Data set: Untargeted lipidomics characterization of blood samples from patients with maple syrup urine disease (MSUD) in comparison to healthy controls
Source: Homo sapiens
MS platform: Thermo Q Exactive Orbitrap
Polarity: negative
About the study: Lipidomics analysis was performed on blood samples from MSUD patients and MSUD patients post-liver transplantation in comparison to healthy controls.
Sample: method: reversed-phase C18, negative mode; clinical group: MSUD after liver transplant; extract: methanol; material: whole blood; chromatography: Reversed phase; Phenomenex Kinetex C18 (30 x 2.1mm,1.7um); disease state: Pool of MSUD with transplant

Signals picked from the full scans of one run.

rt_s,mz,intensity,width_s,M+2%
227,424.1779,3.6e4,8,-
227,461.3335,3.4e4,11,-
227,397.1601,2.9e4,4,-
227,930.7718,2.6e4,5,-
227,199.0064,2.4e4,5,-
227,709.5638,1.9e4,4,-
228,887.6902,2.3e5,3,-
228,937.7059,1.0e5,3,-
228,911.7360,7.3e4,3,-
228,964.7247,6.7e4,3,-
228,937.7515,1.6e5,3,-
228,837.6762,1.4e5,2,-
228,963.7197,4.8e4,3,-
228,739.5103,2.7e4,9,-
228,450.2972,2.2e4,6,-
229,940.7251,1.8e5,3,-
229,887.7332,1.1e5,3,-
229,1154.9050,4.3e4,6,-
229,585.3650,3.5e4,27,-
229,861.7171,3.2e4,3,-
229,939.7201,1.9e5,3,-
229,963.7668,1.7e5,3,-
229,1179.9207,8.2e4,2,-
229,339.3270,7.5e4,72,-
229,1165.9050,6.5e4,2,-
229,290.9691,6.1e4,15,-
229,1152.8924,4.7e4,4,-
229,905.6586,4.2e4,7,-
229,351.2211,3.7e4,22,-
229,149.0597,3.6e4,66,-
229,443.3020,2.7e4,5,-
229,379.2527,2.5e4,3,-
230,966.7395,7.6e4,3,-
230,787.6742,7.6e4,14,-
230,1193.9345,6.1e4,4,-
230,989.7826,6.0e4,2,-
230,968.8655,5.3e4,3,-
230,942.8485,5.2e4,3,-
230,1191.9202,3.9e4,3,-
230,819.5517,3.5e4,9,-
230,239.1291,2.6e4,9,-
230,942.7406,2.3e5,3,-
230,941.7318,1.6e5,5,-
230,839.6915,8.2e4,3,-
230,863.7348,4.2e4,3,-
230,297.2799,3.7e4,61,-
230,270.2520,3.4e4,61,-
230,159.9779,2.5e4,8,-
230,247.0825,2.4e4,3,-
230,197.0814,2.4e4,5,-
231,965.7820,1.4e5,4,-
231,139.0059,8.8e4,61,-
231,301.1661,4.5e4,21,-
231,331.1765,3.9e4,26,-
231,259.0822,3.7e4,16,-
231,1141.9018,3.7e4,3,-
231,367.2618,3.1e4,7,-
231,193.8533,2.5e4,3,-
232,889.7507,2.1e5,3,-
232,944.8643,9.0e4,4,-
232,1167.9200,7.8e4,4,-
232,1195.9510,5.4e4,6,-
232,255.2190,5.2e4,64,-
232,431.1946,4.2e4,18,-
232,920.7444,1.8e5,2,-
232,944.7546,1.5e5,4,-
232,970.8815,8.5e4,4,-
232,1181.9355,8.4e4,3,-
232,275.0547,4.9e4,11,-
232,1194.9403,3.6e4,4,-
232,1156.9240,3.3e4,2,-
232,271.1553,2.7e4,9,-
233,419.1517,3.2e4,8,-
233,373.1873,3.1e4,10,-
233,275.1140,2.8e4,9,-
233,202.9868,2.5e4,8,-
233,967.7969,1.3e5,3,-
233,903.7674,7.0e4,3,-
233,257.1759,6.8e4,32,-
233,183.1019,6.6e4,22,-
233,211.9288,6.5e4,13,-
233,929.7777,6.1e4,5,-
233,221.1213,6.0e4,52,-
233,183.0655,5.7e4,15,-
233,341.2700,5.2e4,40,-
233,243.0875,5.0e4,14,-
233,285.2074,4.4e4,12,-
233,255.2220,4.4e4,33,-
233,255.1241,4.3e4,17,-
233,299.0992,4.3e4,14,-
233,219.0871,4.2e4,16,-
233,291.2003,4.1e4,61,-
233,153.0910,4.0e4,45,-
233,281.1872,3.9e4,14,-
233,285.1347,3.8e4,21,-
233,169.0497,3.8e4,9,-
233,247.1187,3.8e4,14,-
233,231.1236,3.5e4,9,-
233,259.1554,3.3e4,12,-
233,285.1710,3.3e4,5,-
233,343.1401,3.2e4,6,-
233,389.1822,3.1e4,28,-
233,168.8312,3.0e4,8,-
234,287.9945,2.6e5,17,-
234,867.7226,2.4e5,3,42
234,201.0763,2.2e5,10,-
234,215.0921,2.1e5,12,-
234,173.0446,2.0e5,9,-
234,171.1381,2.0e5,74,-
234,213.1492,2.0e5,32,-
234,162.8415,1.9e5,8,-
234,187.0968,1.8e5,8,-
234,143.0702,1.6e5,14,-
234,164.8388,1.6e5,9,-
234,337.2365,1.6e5,24,-
234,159.0653,1.6e5,8,-
234,231.0872,1.5e5,10,-
234,187.0605,1.5e5,10,-
234,245.1030,1.5e5,12,-
234,257.1031,1.4e5,14,-
234,288.0308,1.3e5,13,-
234,165.8364,1.3e5,9,-
234,163.8393,1.3e5,8,-
234,242.1761,1.3e5,10,-
234,173.0810,1.2e5,8,-
234,212.1288,1.2e5,13,-
234,263.9500,1.2e5,11,-
234,467.2869,1.2e5,15,-
234,241.1081,1.1e5,15,-
234,267.1717,1.1e5,13,-
234,403.0004,1.1e5,4,-
234,365.1643,9.7e4,62,-
234,145.0495,9.6e4,8,-
234,273.0982,9.5e4,12,-
234,397.3326,9.1e4,66,-
234,315.1815,8.9e4,13,-
234,201.1127,8.9e4,11,-
234,239.0960,8.8e4,73,-
234,185.0812,8.7e4,12,-
234,221.0816,8.4e4,12,-
234,227.0923,8.2e4,24,-
234,213.0765,8.1e4,11,-
234,166.8343,7.9e4,8,-
234,259.1188,7.9e4,12,-
234,469.0294,7.6e4,5,-
234,227.1286,7.5e4,16,-
234,217.1077,7.5e4,8,-
234,271.1189,7.4e4,15,-
234,157.0496,7.3e4,10,-
234,243.1238,7.2e4,14,-
234,273.1348,7.0e4,19,-
234,229.1080,6.9e4,13,-
234,143.0338,6.8e4,9,-
234,383.3171,6.8e4,44,-
234,320.9971,6.8e4,10,-
234,199.0970,6.6e4,16,-
234,150.0008,6.6e4,66,-
234,166.0864,6.6e4,27,-
234,233.1545,6.6e4,51,-
234,287.1140,6.4e4,21,-
234,215.1284,6.2e4,10,-
234,169.0861,6.2e4,26,-
234,407.2658,6.1e4,14,-
234,203.0919,6.0e4,9,-
234,257.1394,6.0e4,11,-
234,343.2123,5.8e4,11,-
234,211.1335,5.7e4,71,-
234,236.9921,5.6e4,23,-
234,171.0655,5.6e4,12,-
234,173.1174,5.4e4,13,-
234,227.1650,5.4e4,34,-
234,145.0859,5.3e4,15,-
234,371.2443,5.3e4,12,-
234,261.0671,5.2e4,7,-
234,331.1404,5.2e4,17,-
234,301.1296,5.2e4,13,-
234,132.8666,5.1e4,13,-
234,225.1132,5.0e4,21,-
234,211.0972,5.0e4,10,-
234,171.0264,4.9e4,8,-
234,281.1245,4.8e4,11,-
234,189.0762,4.8e4,10,-
234,287.1504,4.7e4,15,-
234,327.2545,4.5e4,19,-
234,279.1639,4.5e4,61,-
234,315.1453,4.5e4,21,-
234,187.1333,4.5e4,12,-
234,199.0607,4.5e4,12,-
234,500.9777,4.5e4,4,-
234,289.1293,4.4e4,17,-
234,265.9470,4.3e4,12,-
234,245.1394,4.3e4,17,-
234,401.3024,4.2e4,37,-
234,299.1868,4.1e4,9,-
234,431.2288,4.1e4,13,-
234,359.1717,4.1e4,16,-
234,313.2388,4.0e4,24,-
234,551.0328,4.0e4,10,-
234,229.0716,4.0e4,12,-
234,457.3178,4.0e4,36,-
234,213.1128,3.9e4,20,-
234,261.1345,3.9e4,12,-
234,167.8334,3.8e4,8,-
234,255.0875,3.8e4,16,-
234,233.1029,3.6e4,7,-
234,137.0262,3.5e4,10,-
234,297.1352,3.5e4,51,-
234,681.5320,3.5e4,10,-
234,241.1445,3.5e4,24,-
234,275.1503,3.5e4,11,-
234,403.1970,3.5e4,20,-
234,199.0065,3.4e4,43,-
234,215.1648,3.4e4,11,-
234,325.1684,3.4e4,58,-
234,131.0701,3.3e4,2,-
234,481.3024,3.3e4,4,-
234,375.1666,3.3e4,20,-
234,141.0520,3.2e4,6,-
234,131.0337,3.2e4,6,-
234,303.1450,3.2e4,12,-
234,197.0813,3.1e4,4,-
234,271.1918,3.1e4,8,-
234,175.0603,3.1e4,5,-
234,443.3019,3.1e4,6,-
234,203.0555,3.0e4,8,-
234,197.1177,2.7e4,4,-
234,128.0340,2.6e4,9,-
234,357.2287,2.6e4,7,-
234,179.0737,2.4e4,4,-
234,146.9648,2.4e5,11,-
234,972.8967,1.0e5,4,-
234,675.1874,9.2e4,26,-
234,1183.9519,8.6e4,4,-
234,1169.9351,8.4e4,5,56
234,425.3641,8.4e4,70,-
234,168.9885,8.2e4,78,-
234,443.2425,7.8e4,13,-
234,1197.9667,7.1e4,5,-
234,946.8793,7.0e4,3,-
234,229.1444,6.9e4,12,-
234,243.1601,6.8e4,11,-
234,205.1593,5.3e4,42,-
234,194.0486,5.2e4,63,-
234,226.1447,5.1e4,12,-
234,329.1606,4.8e4,14,-
234,299.2592,4.2e4,32,-
234,345.1558,4.1e4,21,-
234,317.1608,3.8e4,15,-
234,155.0703,3.8e4,60,-
234,714.5092,3.8e4,24,-
234,317.1246,3.6e4,18,-
234,303.1089,3.6e4,13,-
234,178.9775,3.5e4,7,-
234,311.1878,3.4e4,49,-
234,325.2009,3.4e4,55,-
234,366.2702,3.1e4,13,-
234,587.3401,2.9e4,5,-
234,445.2403,2.9e4,20,-
234,361.1510,2.9e4,6,-
234,299.2230,2.8e4,4,-
234,387.2031,2.8e4,5,-
234,283.2806,2.7e4,11,-
234,459.2261,2.6e4,4,-
234,329.1245,2.4e4,3,-
235,946.7719,1.7e5,3,-
235,307.1946,6.1e4,69,-
235,271.2280,5.7e4,70,-
235,397.2267,5.1e4,30,-
235,792.5301,4.9e4,19,-
235,355.2859,3.9e4,30,-
235,1155.9188,3.9e4,7,-
235,447.1346,3.8e4,60,-
235,268.1558,3.7e4,15,-
235,283.1554,3.1e4,7,-
235,789.6138,3.0e4,7,-
235,161.0809,2.8e4,7,-
235,860.7029,2.6e4,5,-
235,189.0397,2.5e4,4,-
235,299.1493,1.1e5,63,-
235,266.1517,8.5e4,61,-
235,907.7540,6.7e4,2,-
235,908.7571,6.7e4,2,-
235,277.1845,6.7e4,63,-
235,439.3796,5.4e4,66,-
235,337.2061,4.5e4,59,-
235,470.2615,4.0e4,19,-
235,261.0982,3.9e4,19,-
235,283.1376,3.9e4,59,-
235,877.6863,3.6e4,11,-
235,313.1917,3.5e4,15,-
235,217.0713,3.3e4,8,-
235,315.2542,3.1e4,15,-
235,775.5483,3.0e4,5,-
235,310.1778,2.7e4,4,-
235,381.2315,2.6e4,16,-
236,327.1804,2.5e5,63,-
236,293.1797,2.3e5,62,-
236,674.1840,2.1e5,28,-
236,207.0117,1.4e5,63,-
236,337.1848,7.3e4,63,-
236,417.2115,6.9e4,61,-
236,325.2044,3.6e4,53,-
236,1172.9547,3.5e4,3,-
236,441.2528,3.3e4,34,-
236,255.2469,4.9e4,23,-
236,794.5487,4.8e4,17,-
236,236.0962,4.4e4,34,-
236,295.1374,4.4e4,59,-
236,1211.9834,4.1e4,2,-
236,974.9101,3.1e4,4,-
236,341.2231,3.0e4,7,-
237,945.8131,1.7e5,3,-
237,948.7874,1.5e5,3,22
237,183.0118,1.3e5,61,-
237,309.1536,7.5e4,62,-
237,737.5388,4.8e4,24,-
237,788.5487,3.7e4,7,-
237,267.1439,3.0e4,47,-
237,329.1971,2.3e4,6,-
237,189.8607,1.2e5,14,-
237,391.3160,1.0e5,44,-
237,369.3013,8.3e4,63,-
237,353.2008,7.8e4,63,-
237,191.8576,6.6e4,18,-
237,328.1839,5.6e4,57,-
237,461.3497,5.3e4,39,-
237,212.9270,4.6e4,21,-
237,821.5695,4.4e4,36,-
237,147.7895,4.1e4,61,-
237,820.5600,3.7e4,27,-
237,162.0612,3.6e4,60,-
237,283.2479,3.5e4,60,-
237,143.8673,3.5e4,7,-
237,193.8533,3.4e4,9,-
237,665.3560,3.3e4,46,-
237,136.0570,2.9e4,59,-
237,161.9126,2.6e4,24,-
237,270.1678,2.1e4,43,-
237,201.9268,2.1e4,45,-
238,497.1678,1.2e5,65,-
238,182.9293,6.4e4,12,-
238,294.1829,3.8e4,58,-
238,874.6660,3.7e4,24,-
238,819.5513,3.6e4,19,-
238,184.9266,2.5e4,9,-
238,216.8800,6.8e4,50,-
238,473.2185,4.3e4,52,-
238,606.4490,3.3e4,27,-
239,391.3061,1.2e5,57,-
239,411.3484,6.1e4,64,-
239,218.8761,4.1e4,48,-
239,136.0755,3.0e4,46,-
239,299.1140,2.1e4,6,-
239,695.4135,2.8e4,8,-
239,185.1111,2.5e4,21,-
239,135.0438,1.6e4,4,-
240,353.2171,5.7e4,60,-
240,759.4999,2.5e4,42,-
240,623.5740,2.4e4,10,-
240,285.1711,2.1e4,4,-
240,717.6145,3.2e4,29,-
240,459.2261,2.3e4,19,-
241,445.3693,4.5e4,5,-
241,197.0814,2.2e4,8,-
241,429.2861,2.0e4,10,-
241,495.4424,2.0e4,7,-
241,169.0497,1.9e4,4,-
241,691.5201,3.7e4,23,-
241,267.2333,3.5e4,55,-
241,428.8739,2.5e4,14,-
241,437.2910,2.4e4,5,-
241,129.0907,1.5e4,4,-
241,295.2071,4.6e4,25,-
241,210.9494,3.9e4,44,-
241,536.4069,3.2e4,24,-
241,651.3764,2.6e4,42,-
241,642.5757,2.4e4,32,-
241,595.5424,2.4e4,45,-
241,303.1451,2.0e4,7,-
241,728.5602,1.9e4,16,-
242,549.4240,3.6e4,24,-
242,398.3360,3.1e4,43,-
242,368.3618,3.1e4,46,-
242,239.1289,2.5e4,46,-
242,709.4295,2.3e4,4,-
242,749.5332,2.2e4,2,-
242,389.3362,2.1e4,3,-
242,313.1298,2.0e4,5,-
242,128.0340,1.9e4,4,-
242,659.3431,1.8e4,5,-
242,651.1427,2.4e4,5,-
243,793.5352,1.9e4,4,-
243,599.3807,1.8e4,5,-
243,215.1649,2.3e4,46,-
244,178.9774,2.2e4,11,-
244,841.5782,2.1e4,8,-
244,520.3517,3.8e4,44,-
244,953.8591,2.9e4,14,-
244,519.3904,2.9e4,30,-
244,535.3592,2.7e4,41,-
